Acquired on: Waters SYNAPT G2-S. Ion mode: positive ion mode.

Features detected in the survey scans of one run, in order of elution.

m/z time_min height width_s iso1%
313.1498 1.21 4.6e3 37 -
118.0647 1.21 1.7e3 29 -
286.0905 1.21 1.5e3 33 -
228.0857 1.27 4.5e3 41 -
288.2022 1.27 3.2e3 34 -
146.0811 1.27 2.4e3 29 -
240.0856 1.35 4.6e3 77 -
184.1087 1.35 4.6e3 17 -
285.0829 1.35 4.5e3 26 -
229.0660 1.35 4.1e3 26 -
313.0526 1.35 3.9e3 21 -
157.0974 1.35 2.6e3 47 -
241.0823 1.35 2.5e3 21 -
393.1374 1.35 2.3e3 17 -
148.0761 1.35 2.0e3 24 -
322.1046 1.41 4.9e3 12 -
270.0952 1.41 4.8e3 41 -
183.0758 1.41 3.7e3 29 -
212.1280 1.41 3.1e3 17 -
224.0542 1.41 2.0e3 29 -
274.0720 1.49 3.6e3 21 -
199.0706 1.49 1.6e3 47 -
126.0230 1.49 1.5e3 26 -
279.0957 1.55 4.4e3 21 -
195.0767 1.55 3.7e3 26 -
319.0896 1.55 2.6e3 24 -
129.0550 1.55 2.4e3 26 -
191.0813 1.61 2.0e3 34 -
165.0664 1.76 4.8e3 30 -
135.0920 1.84 5.0e3 47 -
209.0920 1.84 4.3e3 30 -
214.1074 1.90 5.0e3 22 -
238.1075 1.90 4.7e3 30 -
218.0818 1.99 4.9e3 18 -
111.0443 1.99 3.8e3 39 -
234.1128 1.99 3.6e3 61 -
246.0764 1.99 3.4e3 36 -
351.1544 1.99 3.1e3 25 -
170.0615 2.05 5.1e3 27 -
232.1331 2.05 5.0e3 38 -
